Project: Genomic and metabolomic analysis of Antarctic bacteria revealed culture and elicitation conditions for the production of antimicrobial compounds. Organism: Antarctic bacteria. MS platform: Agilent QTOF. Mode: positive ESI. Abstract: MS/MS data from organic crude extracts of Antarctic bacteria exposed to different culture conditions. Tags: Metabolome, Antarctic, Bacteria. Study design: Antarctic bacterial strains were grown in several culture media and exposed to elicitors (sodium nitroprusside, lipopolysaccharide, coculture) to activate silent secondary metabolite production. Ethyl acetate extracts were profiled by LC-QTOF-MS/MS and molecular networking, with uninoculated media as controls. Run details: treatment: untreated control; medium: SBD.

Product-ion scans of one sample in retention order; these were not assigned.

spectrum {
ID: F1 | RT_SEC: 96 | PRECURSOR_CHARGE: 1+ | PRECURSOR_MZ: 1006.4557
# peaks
57.897/13,
480.188/15,
482.168/40,
499.247/44,
544.238/40,
577.784/25,
784.778/131,
919.433/17,
1006.470/999
}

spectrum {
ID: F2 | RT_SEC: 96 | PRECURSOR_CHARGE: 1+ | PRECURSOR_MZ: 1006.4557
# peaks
236.977/35,
399.202/57,
402.196/25,
478.183/42,
478.220/81,
478.281/19,
479.151/20,
479.242/69,
479.277/102,
480.215/62,
527.251/21,
537.220/70,
551.250/52,
583.308/51,
620.298/96,
727.410/33,
769.377/25,
793.425/43,
844.328/26,
989.543/58,
1000.415/61,
1006.462/999
}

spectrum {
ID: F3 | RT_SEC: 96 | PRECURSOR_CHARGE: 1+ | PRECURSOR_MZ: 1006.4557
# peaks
326.204/115,
344.188/74,
414.164/51,
479.189/94,
479.238/128,
480.219/33,
515.251/53,
533.281/104,
535.300/117,
544.228/46,
547.861/52,
554.324/63,
580.251/50,
583.309/176,
584.310/151,
843.423/41,
938.509/40,
975.439/98,
978.501/38,
991.503/58,
1002.367/37,
1006.460/999
}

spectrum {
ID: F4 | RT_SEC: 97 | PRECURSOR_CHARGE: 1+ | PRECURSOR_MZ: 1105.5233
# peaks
202.151/6,
679.357/5,
1105.537/999
}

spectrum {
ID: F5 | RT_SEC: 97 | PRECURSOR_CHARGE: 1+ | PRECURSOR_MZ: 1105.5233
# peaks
1105.408/8,
1105.535/999,
1105.737/7
}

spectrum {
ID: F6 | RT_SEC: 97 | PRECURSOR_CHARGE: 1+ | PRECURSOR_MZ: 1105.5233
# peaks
231.107/8,
501.283/5,
598.313/6,
603.285/6,
610.326/9,
865.451/6,
917.445/7,
947.833/7,
1006.494/7,
1018.545/5,
1033.553/10,
1077.545/6,
1105.536/999
}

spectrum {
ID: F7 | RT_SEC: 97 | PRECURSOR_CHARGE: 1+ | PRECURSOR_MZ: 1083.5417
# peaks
139.089/13,
139.158/7,
146.055/7,
199.147/6,
233.129/12,
234.133/8,
260.142/7,
261.120/8,
312.157/7,
337.211/13,
659.303/8,
811.201/6,
1055.546/6,
1065.563/6,
1083.553/999
}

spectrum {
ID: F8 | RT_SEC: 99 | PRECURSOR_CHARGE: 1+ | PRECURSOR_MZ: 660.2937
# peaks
142.048/48,
177.149/20,
215.138/19,
247.084/60,
291.135/76,
331.225/98,
333.139/25,
342.175/87,
374.114/66,
404.155/62,
407.240/43,
424.201/34,
444.141/37,
448.123/20,
457.164/16,
459.183/44,
461.123/28,
482.335/31,
537.191/51,
547.211/157,
549.171/39,
660.298/999
}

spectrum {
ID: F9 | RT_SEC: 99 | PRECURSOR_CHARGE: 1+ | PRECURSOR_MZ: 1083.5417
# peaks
240.162/6,
365.212/8,
577.293/5,
795.402/5,
1083.554/999
}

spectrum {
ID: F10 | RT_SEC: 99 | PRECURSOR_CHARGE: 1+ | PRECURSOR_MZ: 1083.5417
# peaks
155.078/7,
230.122/6,
337.219/9,
365.216/15,
528.281/8,
577.228/7,
609.330/12,
658.348/5,
823.424/7,
839.416/7,
1055.569/9,
1065.534/7,
1066.528/10,
1083.554/999
}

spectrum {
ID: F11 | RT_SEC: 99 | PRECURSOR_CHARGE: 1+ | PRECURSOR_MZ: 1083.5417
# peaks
70.065/53,
155.080/39,
252.132/52,
312.152/53,
337.223/125,
365.218/147,
475.215/53,
572.269/39,
577.292/113,
578.298/46,
609.334/179,
610.343/75,
658.344/41,
719.334/135,
720.342/100,
821.416/50,
839.425/100,
840.431/43,
984.477/40,
1055.559/141,
1056.546/93,
1083.554/999
}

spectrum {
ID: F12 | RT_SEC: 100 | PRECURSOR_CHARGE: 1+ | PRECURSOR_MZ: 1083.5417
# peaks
127.082/5,
167.077/6,
217.127/9,
356.278/6,
365.218/6,
577.286/6,
839.432/6,
904.367/5,
1065.534/7,
1083.555/999
}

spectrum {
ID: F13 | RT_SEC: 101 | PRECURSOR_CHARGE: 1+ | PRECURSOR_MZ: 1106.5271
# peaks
50.020/23,
140.068/42,
354.214/16,
613.281/26,
649.296/14,
866.477/5,
1007.516/7,
1100.282/9,
1106.542/999
}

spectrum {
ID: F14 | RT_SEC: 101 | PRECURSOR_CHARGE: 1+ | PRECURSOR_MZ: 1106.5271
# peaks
315.816/12,
479.295/18,
502.282/23,
532.289/6,
571.253/7,
588.253/23,
648.318/13,
651.283/22,
662.241/24,
680.536/13,
767.374/19,
802.258/9,
842.371/31,
924.473/13,
952.949/11,
994.509/21,
1034.563/6,
1034.953/13,
1106.540/999
}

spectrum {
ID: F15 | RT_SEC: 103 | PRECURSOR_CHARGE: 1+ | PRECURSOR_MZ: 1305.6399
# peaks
474.192/5,
623.448/5,
1287.624/7,
1298.490/6,
1305.654/999
}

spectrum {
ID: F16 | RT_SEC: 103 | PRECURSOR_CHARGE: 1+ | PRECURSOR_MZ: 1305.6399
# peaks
480.265/6,
527.298/6,
679.340/7,
843.423/5,
1017.939/10,
1130.537/7,
1146.228/8,
1207.646/6,
1233.659/8,
1233.704/5,
1288.218/6,
1305.655/999
}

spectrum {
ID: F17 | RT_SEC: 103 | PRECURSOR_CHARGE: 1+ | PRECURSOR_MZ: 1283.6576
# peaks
70.064/7,
78.975/19,
337.221/7,
354.175/14,
365.224/11,
380.184/7,
385.210/24,
512.267/21,
632.769/10,
675.350/8,
681.294/12,
681.348/17,
785.384/9,
798.556/7,
805.370/11,
848.472/11,
849.481/8,
919.443/7,
983.615/14,
1011.536/7,
1184.600/15,
1283.667/999
}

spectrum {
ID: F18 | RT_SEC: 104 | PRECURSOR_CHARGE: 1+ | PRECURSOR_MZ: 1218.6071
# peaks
143.883/10,
308.798/7,
597.498/6,
792.395/15,
937.418/6,
978.523/6,
1146.604/11,
1150.553/6,
1190.037/5,
1217.025/6,
1218.620/999
}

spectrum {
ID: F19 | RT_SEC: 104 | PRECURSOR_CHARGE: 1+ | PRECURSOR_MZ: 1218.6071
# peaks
123.876/8,
393.319/9,
771.414/8,
773.266/7,
978.609/6,
1007.462/8,
1146.616/8,
1176.303/8,
1191.601/5,
1201.276/8,
1205.462/7,
1218.623/999
}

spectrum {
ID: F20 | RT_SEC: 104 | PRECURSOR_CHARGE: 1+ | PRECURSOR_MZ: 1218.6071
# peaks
147.063/6,
445.196/13,
545.243/10,
639.316/6,
702.172/7,
746.389/7,
756.358/8,
1003.405/5,
1006.443/11,
1033.550/9,
1103.634/6,
1106.566/7,
1121.618/7,
1143.761/9,
1146.633/10,
1147.602/17,
1149.597/6,
1173.590/8,
1174.601/14,
1190.634/6,
1200.602/6,
1218.621/999
}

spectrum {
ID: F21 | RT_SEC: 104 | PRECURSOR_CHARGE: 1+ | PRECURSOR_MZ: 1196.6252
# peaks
53.002/8,
345.219/14,
383.217/69,
384.226/6,
388.160/15,
432.962/24,
562.272/20,
565.260/7,
578.283/24,
609.346/17,
622.546/14,
690.403/15,
705.316/6,
730.416/8,
761.466/9,
814.388/35,
826.429/20,
832.423/8,
841.549/9,
906.530/7,
1178.649/7,
1196.633/999
}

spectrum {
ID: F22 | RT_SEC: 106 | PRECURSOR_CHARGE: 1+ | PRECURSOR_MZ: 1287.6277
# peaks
190.672/10,
1287.643/999
}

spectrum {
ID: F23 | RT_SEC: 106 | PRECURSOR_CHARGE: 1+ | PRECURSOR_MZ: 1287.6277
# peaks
496.481/9,
684.319/5,
690.114/5,
1015.502/7,
1229.650/5,
1259.686/6,
1287.646/999
}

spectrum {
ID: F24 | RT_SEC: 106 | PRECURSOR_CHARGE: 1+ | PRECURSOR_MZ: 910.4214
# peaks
181.094/88,
237.097/61,
301.132/37,
388.216/16,
422.190/11,
445.142/33,
497.196/14,
692.769/13,
706.139/14,
713.368/11,
797.335/14,
892.437/20,
896.355/12,
905.551/6,
905.966/21,
906.905/19,
907.134/19,
907.821/7,
910.433/999
}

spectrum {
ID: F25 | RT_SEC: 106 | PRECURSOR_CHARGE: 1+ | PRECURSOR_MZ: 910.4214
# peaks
229.151/19,
245.116/59,
344.195/30,
359.163/22,
377.220/27,
461.173/19,
463.165/19,
542.267/21,
551.127/33,
555.181/49,
569.271/28,
581.307/49,
635.230/24,
667.153/17,
703.484/34,
746.332/21,
795.364/42,
797.350/40,
802.018/35,
892.417/24,
905.988/22,
910.430/999
}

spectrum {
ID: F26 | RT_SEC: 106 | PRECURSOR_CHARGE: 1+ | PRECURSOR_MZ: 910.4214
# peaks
229.151/40,
326.153/28,
341.153/69,
341.178/49,
344.186/35,
347.156/39,
383.227/29,
405.221/29,
420.164/46,
424.159/33,
529.208/43,
572.295/39,
606.298/42,
610.319/29,
632.214/43,
649.313/99,
666.340/36,
777.426/42,
797.342/166,
798.350/84,
892.375/64,
910.430/999
}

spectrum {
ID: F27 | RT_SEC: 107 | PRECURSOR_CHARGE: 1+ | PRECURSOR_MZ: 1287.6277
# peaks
790.194/9,
905.698/6,
1243.612/8,
1276.298/6,
1280.598/11,
1287.641/999
}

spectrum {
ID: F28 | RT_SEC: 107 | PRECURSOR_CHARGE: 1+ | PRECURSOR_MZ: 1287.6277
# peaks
205.127/17,
560.352/11,
603.338/11,
646.242/13,
666.235/17,
712.282/18,
721.352/23,
739.404/12,
1016.516/7,
1093.526/17,
1176.587/8,
1257.599/19,
1279.520/7,
1287.639/999
}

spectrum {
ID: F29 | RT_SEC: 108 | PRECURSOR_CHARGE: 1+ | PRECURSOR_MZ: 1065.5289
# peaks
70.066/10,
271.956/6,
365.222/9,
429.214/7,
457.207/7,
772.392/10,
803.341/6,
821.427/9,
968.467/6,
1037.569/6,
1065.543/999
}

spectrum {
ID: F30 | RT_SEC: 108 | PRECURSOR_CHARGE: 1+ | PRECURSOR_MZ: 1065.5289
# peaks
70.063/11,
252.128/6,
266.155/6,
337.219/14,
365.213/17,
429.205/8,
430.220/13,
457.216/7,
462.281/6,
554.250/5,
609.336/17,
656.346/7,
680.365/6,
701.321/15,
793.441/7,
798.367/5,
821.422/8,
855.393/6,
1037.557/11,
1038.529/8,
1047.525/5,
1065.543/999
}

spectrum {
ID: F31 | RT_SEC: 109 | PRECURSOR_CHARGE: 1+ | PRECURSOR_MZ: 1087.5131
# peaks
312.288/11,
607.249/5,
667.474/8,
983.775/14,
1060.527/7,
1080.593/5,
1082.101/5,
1087.526/999
}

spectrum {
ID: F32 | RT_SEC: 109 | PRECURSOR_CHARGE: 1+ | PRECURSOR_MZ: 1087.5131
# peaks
600.176/14,
665.217/5,
804.961/12,
820.009/9,
843.384/8,
846.383/5,
939.476/9,
1087.524/999
}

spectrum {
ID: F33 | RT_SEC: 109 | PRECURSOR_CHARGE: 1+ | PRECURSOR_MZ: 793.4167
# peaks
229.156/455,
266.092/215,
288.152/402,
309.135/523,
327.143/493,
337.128/209,
355.141/999,
419.130/456,
439.287/659,
445.245/404,
452.181/233,
478.199/277,
526.352/264,
565.281/824,
566.276/483,
569.321/214,
666.380/297,
730.829/390,
739.412/287,
775.400/423,
776.431/333,
778.403/263
}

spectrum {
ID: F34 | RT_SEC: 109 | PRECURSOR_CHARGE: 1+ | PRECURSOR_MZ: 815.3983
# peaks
425.763/32,
588.180/36,
636.791/71,
703.787/25,
769.425/49,
797.384/7,
815.410/999
}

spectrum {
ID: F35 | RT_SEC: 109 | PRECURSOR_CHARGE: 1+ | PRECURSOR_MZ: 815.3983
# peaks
95.083/21,
174.093/14,
212.087/37,
256.127/13,
463.269/15,
548.185/7,
559.260/14,
587.265/11,
596.493/40,
663.406/33,
702.311/119,
731.268/26,
754.393/14,
765.364/22,
784.325/6,
790.379/19,
800.463/22,
801.382/12,
810.709/10,
815.409/999
}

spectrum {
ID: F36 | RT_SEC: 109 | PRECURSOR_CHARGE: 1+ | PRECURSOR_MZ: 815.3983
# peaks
245.106/29,
300.358/28,
307.082/29,
311.143/46,
333.121/49,
349.130/71,
350.140/63,
377.116/55,
461.279/84,
470.221/31,
539.268/34,
560.274/55,
588.262/74,
591.243/44,
605.248/46,
684.312/49,
702.322/344,
703.311/192,
725.388/43,
772.432/34,
797.380/40,
815.406/999
}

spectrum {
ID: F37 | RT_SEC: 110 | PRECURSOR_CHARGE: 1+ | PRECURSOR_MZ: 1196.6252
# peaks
54.010/12,
166.094/5,
245.124/6,
326.160/19,
365.216/13,
528.275/11,
577.286/8,
690.376/6,
762.419/5,
832.448/10,
1094.386/6,
1157.235/5,
1168.649/16,
1178.612/6,
1188.914/11,
1196.639/999
}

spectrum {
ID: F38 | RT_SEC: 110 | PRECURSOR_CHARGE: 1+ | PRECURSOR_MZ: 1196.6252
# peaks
98.094/16,
120.085/18,
209.767/8,
321.148/16,
342.181/12,
365.217/12,
516.307/18,
577.269/6,
609.330/28,
662.396/11,
696.376/9,
772.394/17,
783.363/6,
789.436/8,
867.339/9,
917.485/8,
952.500/11,
1033.535/10,
1168.649/6,
1176.475/7,
1180.643/14,
1196.636/999
}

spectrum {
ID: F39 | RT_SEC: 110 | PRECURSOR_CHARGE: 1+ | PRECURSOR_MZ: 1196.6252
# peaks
70.066/97,
155.078/75,
183.146/84,
252.130/48,
312.187/49,
337.220/151,
365.217/105,
397.238/56,
536.126/45,
609.332/97,
693.370/48,
790.454/47,
821.415/61,
832.415/54,
833.435/51,
934.488/81,
952.494/44,
1033.554/53,
1168.622/45,
1169.650/52,
1178.625/61,
1196.639/999
}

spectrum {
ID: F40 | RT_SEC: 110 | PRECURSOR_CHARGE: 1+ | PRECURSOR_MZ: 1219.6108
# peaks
232.260/5,
584.324/16,
914.177/7,
1093.513/8,
1211.939/7,
1219.625/999
}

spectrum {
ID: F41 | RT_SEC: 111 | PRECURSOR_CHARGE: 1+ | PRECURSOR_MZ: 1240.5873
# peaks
99.890/7,
272.128/10,
482.054/7,
523.265/7,
733.353/5,
767.376/9,
969.424/7,
1200.867/12,
1222.563/13,
1234.286/7,
1234.432/6,
1236.183/7,
1240.599/999
}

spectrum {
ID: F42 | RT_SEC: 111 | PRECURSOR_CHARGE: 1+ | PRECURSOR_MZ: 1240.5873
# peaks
216.086/9,
441.327/8,
501.275/12,
603.190/10,
621.258/8,
631.342/10,
653.287/18,
686.271/11,
787.249/8,
806.325/23,
815.338/10,
816.361/9,
828.314/9,
864.362/10,
1026.275/9,
1029.509/9,
1105.540/8,
1222.614/25,
1223.585/12,
1233.133/8,
1235.624/9,
1240.600/999
}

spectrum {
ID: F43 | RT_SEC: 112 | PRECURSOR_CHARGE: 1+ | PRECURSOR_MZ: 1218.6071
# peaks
250.040/13,
466.527/11,
524.613/18,
1107.584/7,
1146.683/15,
1148.546/14,
1188.472/7,
1192.540/28,
1211.529/14,
1218.615/999
}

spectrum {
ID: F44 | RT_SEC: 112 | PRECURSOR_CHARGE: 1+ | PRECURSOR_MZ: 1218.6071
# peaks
535.196/6,
572.618/33,
645.354/41,
664.280/7,
669.333/22,
671.520/24,
723.786/12,
747.305/41,
808.249/66,
843.251/22,
935.945/12,
947.491/17,
1101.597/8,
1173.428/28,
1176.512/80,
1190.630/24,
1212.402/6,
1218.618/999
}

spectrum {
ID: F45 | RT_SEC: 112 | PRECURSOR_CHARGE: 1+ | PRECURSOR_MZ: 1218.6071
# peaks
89.988/48,
228.184/30,
392.176/56,
580.130/41,
730.366/68,
743.304/36,
764.311/15,
887.870/23,
936.365/38,
960.573/12,
991.642/30,
1001.226/16,
1081.584/18,
1106.521/90,
1107.520/28,
1121.578/29,
1174.566/43,
1210.723/31,
1211.613/18,
1212.059/22,
1216.698/12,
1218.617/999
}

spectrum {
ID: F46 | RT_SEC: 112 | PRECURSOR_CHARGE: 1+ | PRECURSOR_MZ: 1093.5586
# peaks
507.451/23,
642.310/28,
862.001/15,
1034.255/8,
1077.951/45,
1093.561/999
}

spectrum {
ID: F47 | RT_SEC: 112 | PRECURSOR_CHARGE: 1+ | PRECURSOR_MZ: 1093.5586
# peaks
67.072/27,
311.192/7,
617.304/24,
623.261/26,
865.438/17,
880.658/48,
943.121/6,
943.529/16,
963.394/10,
970.438/53,
1011.625/25,
1042.117/10,
1067.545/12,
1082.749/6,
1086.195/13,
1086.503/9,
1087.176/13,
1090.644/9,
1093.564/999
}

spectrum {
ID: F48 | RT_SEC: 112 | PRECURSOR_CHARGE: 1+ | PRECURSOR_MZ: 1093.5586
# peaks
349.105/27,
374.127/59,
397.191/27,
450.226/26,
513.279/28,
524.254/28,
530.195/53,
537.255/57,
549.279/27,
591.261/52,
604.296/35,
627.359/32,
629.232/30,
657.271/68,
712.272/37,
720.194/41,
744.359/44,
893.510/46,
984.469/51,
1010.437/53,
1024.844/39,
1093.565/999
}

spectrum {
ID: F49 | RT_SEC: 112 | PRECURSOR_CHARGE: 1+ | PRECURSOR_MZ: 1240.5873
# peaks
319.969/19,
523.265/21,
611.344/19,
627.333/12,
821.376/32,
905.975/5,
995.782/15,
1063.872/32,
1111.422/22,
1181.520/24,
1195.635/29,
1196.652/38,
1214.975/10,
1218.194/18,
1220.813/25,
1233.254/46,
1240.599/999
}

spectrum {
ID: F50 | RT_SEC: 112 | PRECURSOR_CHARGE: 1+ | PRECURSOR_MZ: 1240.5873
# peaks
347.989/14,
601.138/174,
718.317/84,
741.380/26,
767.417/57,
776.519/17,
782.143/46,
903.482/51,
937.490/38,
1013.351/50,
1126.505/24,
1208.559/20,
1222.458/48,
1224.623/8,
1240.597/999
}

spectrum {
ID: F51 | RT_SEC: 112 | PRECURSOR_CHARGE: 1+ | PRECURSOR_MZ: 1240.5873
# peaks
460.157/195,
470.246/64,
473.270/36,
611.234/36,
648.352/46,
674.325/50,
716.329/38,
725.340/82,
768.226/75,
776.577/54,
831.223/59,
833.280/59,
870.437/39,
939.431/57,
954.444/42,
971.471/73,
1012.361/35,
1117.521/84,
1155.564/37,
1213.613/65,
1222.605/83,
1240.594/999
}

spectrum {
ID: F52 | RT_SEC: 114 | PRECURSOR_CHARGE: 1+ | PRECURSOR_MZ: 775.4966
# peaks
168.097/29,
244.124/19,
421.272/8,
439.251/7,
439.287/18,
454.255/6,
532.280/14,
549.279/21,
680.325/7,
709.933/10,
757.481/9,
758.464/10,
770.652/6,
772.660/7,
775.506/999
}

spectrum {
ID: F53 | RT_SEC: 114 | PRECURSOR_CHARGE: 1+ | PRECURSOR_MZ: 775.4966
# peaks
107.048/33,
160.035/27,
229.144/27,
229.166/28,
339.148/34,
344.083/49,
376.253/43,
394.232/40,
423.234/56,
451.189/38,
478.275/39,
490.341/29,
514.271/45,
521.189/34,
523.241/31,
725.893/27,
730.464/41,
751.491/35,
757.502/47,
758.463/42,
763.432/29,
775.505/999
}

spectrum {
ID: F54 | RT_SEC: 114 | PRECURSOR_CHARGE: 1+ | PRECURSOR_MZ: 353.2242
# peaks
102.054/29,
159.119/31,
166.121/29,
166.920/94,
174.125/61,
203.141/39,
253.190/26,
257.150/42,
281.167/28,
308.124/26,
309.121/40,
309.158/136,
310.113/29,
318.246/38,
326.084/33,
326.159/35,
327.074/45,
327.147/49,
337.052/27,
337.193/67,
341.023/108,
353.229/999
}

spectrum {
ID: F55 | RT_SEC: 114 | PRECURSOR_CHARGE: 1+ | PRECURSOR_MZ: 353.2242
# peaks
69.073/205,
97.063/165,
102.052/254,
126.052/175,
134.096/184,
151.072/260,
162.091/897,
174.123/243,
189.123/181,
194.113/250,
210.090/413,
220.128/197,
229.091/164,
281.156/318,
291.136/171,
308.115/163,
309.156/999,
310.159/237,
326.191/167,
329.182/183,
341.010/178,
353.228/768
}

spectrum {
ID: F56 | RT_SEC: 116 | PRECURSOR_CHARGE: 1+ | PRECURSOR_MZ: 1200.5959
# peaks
1149.344/9,
1172.605/5,
1200.608/999
}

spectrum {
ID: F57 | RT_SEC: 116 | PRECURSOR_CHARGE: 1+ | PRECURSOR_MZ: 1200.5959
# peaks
336.740/6,
441.230/5,
719.195/6,
808.415/5,
851.355/8,
1200.608/999
}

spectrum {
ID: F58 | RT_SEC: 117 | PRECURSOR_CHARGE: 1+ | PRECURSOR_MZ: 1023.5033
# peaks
140.066/440,
624.262/145,
681.378/394,
815.341/92,
1006.262/168,
1009.392/173,
1023.512/999
}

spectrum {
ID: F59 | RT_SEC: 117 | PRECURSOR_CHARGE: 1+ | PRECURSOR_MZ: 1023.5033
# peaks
184.092/204,
392.232/578,
451.511/328,
488.155/176,
518.224/310,
533.256/226,
553.288/179,
561.493/214,
582.229/221,
596.248/357,
682.250/286,
702.282/699,
726.273/276,
767.363/286,
770.018/224,
822.267/381,
835.521/177,
880.483/183,
888.269/394,
892.382/272,
912.423/481,
1023.502/999
}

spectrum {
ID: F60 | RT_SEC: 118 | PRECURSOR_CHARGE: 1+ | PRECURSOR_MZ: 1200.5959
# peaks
701.303/6,
725.949/11,
902.080/6,
904.031/6,
1200.609/999
}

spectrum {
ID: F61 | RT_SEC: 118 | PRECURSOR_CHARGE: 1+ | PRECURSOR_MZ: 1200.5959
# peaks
357.188/14,
603.312/5,
998.058/8,
1186.189/8,
1200.611/999
}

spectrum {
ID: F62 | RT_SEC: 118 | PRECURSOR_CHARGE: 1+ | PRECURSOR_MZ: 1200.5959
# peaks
245.125/12,
414.141/6,
611.346/6,
674.289/8,
716.327/7,
888.413/6,
962.445/10,
1023.582/6,
1172.602/5,
1172.663/5,
1200.610/999
}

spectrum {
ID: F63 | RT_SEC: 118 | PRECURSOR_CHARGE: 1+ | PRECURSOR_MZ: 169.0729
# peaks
99.079/20,
115.051/79,
124.988/95,
128.068/36,
144.075/48,
144.959/31,
169.075/999
}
